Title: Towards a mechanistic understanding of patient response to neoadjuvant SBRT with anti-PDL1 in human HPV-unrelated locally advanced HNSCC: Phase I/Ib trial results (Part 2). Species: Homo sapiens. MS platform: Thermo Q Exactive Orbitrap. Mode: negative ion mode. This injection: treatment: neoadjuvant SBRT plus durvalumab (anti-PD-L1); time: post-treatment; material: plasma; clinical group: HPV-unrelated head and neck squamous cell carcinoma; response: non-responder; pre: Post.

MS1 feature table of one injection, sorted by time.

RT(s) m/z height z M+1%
219 261.064 3.5e4 - -
219 230.068 3.3e4 - -
219 96.031 3.2e4 - -
219 289.096 3.2e4 - -
219 291.111 3.1e4 - -
219 178.036 3.1e4 - -
219 186.030 3.0e4 - -
219 214.109 2.9e4 - -
219 110.023 2.9e4 - -
219 191.020 2.8e4 - -
219 212.021 2.6e4 - -
219 91.005 2.6e4 - -
219 188.033 2.5e4 - -
219 165.077 5.3e4 - -
219 147.049 2.9e4 - -
219 203.068 2.6e4 - -
219 279.075 2.6e4 - -
219 268.059 2.2e4 - -
220 114.008 1.5e5 - -
220 109.027 2.9e4 - -
220 180.018 2.0e4 - -
221 268.095 2.3e4 - -
221 143.043 2.2e4 - -
221 170.071 2.0e4 - -
222 199.081 2.6e4 - -
222 164.057 2.4e4 - -
222 215.057 2.3e4 - -
222 179.020 2.2e4 - -
222 154.027 1.6e5 - -
222 128.024 1.4e5 - -
222 329.270 1.2e5 - -
222 187.025 9.1e4 - -
222 613.560 6.8e4 - -
222 119.043 6.0e4 - -
222 161.033 5.7e4 - -
222 220.062 5.1e4 - -
222 179.023 4.8e4 - -
222 319.241 4.5e4 - -
222 149.022 4.4e4 - -
222 105.027 4.3e4 - -
222 100.003 4.3e4 - -
222 106.027 4.1e4 - -
222 235.037 4.0e4 - -
222 196.038 3.5e4 - -
222 131.024 3.4e4 - -
222 173.070 3.4e4 - -
222 108.032 3.3e4 - -
222 255.100 2.8e4 - -
222 188.045 2.6e4 - -
223 379.252 1.4e5 1 20
223 567.535 1.1e5 1 35
223 291.111 1.8e4 - -
225 792.532 4.6e4 - -
226 88.003 1.5e5 - -
226 554.302 1.4e5 1 31
226 519.391 1.3e5 - -
226 854.592 7.4e4 1 60
226 116.034 5.3e4 - -
226 636.262 3.8e4 - -
226 766.539 3.6e4 - -
226 365.218 3.0e4 - -
226 130.956 2.3e4 - -
226 305.198 2.1e4 - -
226 761.582 2.0e5 1 42
226 173.081 1.9e5 - -
226 747.567 1.8e5 1 47
226 840.576 1.6e5 1 50
226 826.561 1.5e5 1 52
226 102.955 1.5e5 - -
226 134.046 1.5e5 - -
226 842.592 1.5e5 1 44
226 828.576 1.4e5 1 52
226 154.946 1.3e5 - -
226 343.995 1.2e5 - -
226 132.867 1.1e5 - -
226 142.974 1.1e5 - -
226 868.608 8.2e4 1 47
226 830.591 8.1e4 1 40
226 632.319 8.1e4 - -
226 646.334 7.9e4 - -
226 351.203 7.7e4 - -
226 134.864 7.2e4 - -
226 844.606 7.1e4 1 47
226 857.676 6.3e4 1 52
226 885.550 6.1e4 1 47
226 602.347 6.0e4 - -
226 128.958 5.9e4 - -
226 538.315 5.8e4 - -
226 871.691 5.8e4 1 59
226 588.331 5.5e4 - -
226 504.307 5.4e4 - -
226 552.331 5.3e4 - -
226 104.953 5.3e4 - -
226 156.943 5.3e4 - -
226 215.032 5.2e4 - -
226 660.350 4.8e4 - -
226 275.055 4.4e4 - -
226 832.607 4.2e4 - -
226 852.575 3.9e4 1 39
226 745.551 3.8e4 - -
226 866.592 3.8e4 - -
226 869.675 3.8e4 1 42
226 846.622 3.5e4 - -
226 452.278 3.5e4 - -
226 92.927 3.4e4 - -
226 130.943 3.4e4 - -
226 102.018 3.3e4 - -
226 554.347 3.3e4 - -
226 829.644 3.1e4 - -
226 478.294 3.1e4 - -
226 742.538 2.9e4 - -
226 184.915 2.8e4 - -
226 476.278 2.6e4 - -
226 733.551 2.6e4 - -
226 174.886 2.4e4 - -
226 436.284 2.4e4 - -
226 219.087 2.4e4 - -
226 787.598 2.4e4 - -
226 861.551 2.3e4 - -
226 526.351 1.9e4 - -
226 72.992 1.9e5 - -
226 156.990 1.7e5 - -
226 272.883 1.7e5 - -
226 159.938 1.4e5 - -
226 163.062 1.4e5 - -
226 108.055 1.3e5 - -
226 115.002 1.3e5 - -
226 135.066 1.3e5 - -
226 160.935 1.3e5 - -
226 215.009 1.2e5 - -
226 208.934 1.2e5 - -
226 288.778 1.0e5 - -
226 175.062 9.5e4 - -
226 192.911 9.0e4 - -
226 234.975 8.5e4 - -
226 215.105 7.0e4 - -
226 177.077 6.9e4 - -
226 165.077 6.3e4 - -
226 201.089 6.1e4 - -
226 188.093 6.1e4 - -
226 149.082 5.9e4 - -
226 135.970 5.8e4 - -
226 84.008 5.7e4 - -
226 235.973 5.5e4 - -
226 759.566 4.5e4 - -
226 232.924 4.1e4 - -
226 191.093 3.8e4 - -
226 788.546 3.7e4 - -
226 137.082 3.3e4 - -
226 864.576 3.2e4 - -
226 843.659 2.8e4 - -
226 122.071 2.7e4 - -
226 152.082 2.6e4 - -
226 855.660 2.6e4 - -
226 180.077 2.6e4 - -
226 540.367 2.4e4 - -
226 213.185 2.3e4 - -
226 192.077 2.1e4 - -
226 480.310 2.0e4 - -
226 221.081 1.9e4 - -
226 775.596 1.7e4 - -
227 171.067 1.7e5 - -
227 274.879 1.6e5 - -
227 146.071 1.5e5 - -
227 148.062 1.5e5 - -
227 134.071 1.5e5 - -
227 161.082 1.3e5 - -
227 150.066 1.3e5 - -
227 125.899 1.2e5 - -
227 160.910 1.2e5 - -
227 201.025 1.2e5 - -
227 210.930 1.1e5 - -
227 200.093 1.1e5 - -
227 100.003 1.1e5 - -
227 138.066 1.1e5 - -
227 241.144 1.1e5 - -
227 162.078 1.1e5 - -
227 165.018 1.1e5 - -
227 253.809 1.1e5 - -
227 172.062 1.0e5 - -
227 213.089 9.6e4 - -
227 187.009 8.7e4 - -
227 198.078 8.4e4 - -
227 174.078 8.1e4 - -
227 211.921 8.0e4 - -
227 225.089 7.4e4 - -
227 99.924 7.2e4 - -
227 185.082 6.9e4 - -
227 81.044 6.8e4 - -
227 189.077 6.2e4 - -
227 215.128 6.1e4 - -
227 201.113 5.9e4 - -
227 160.062 5.7e4 - -
227 144.976 5.7e4 - -
227 127.896 5.2e4 - -
227 171.946 5.2e4 - -
227 202.073 4.9e4 - -
227 212.926 4.9e4 - -
227 227.105 4.8e4 - -
227 214.109 4.6e4 - -
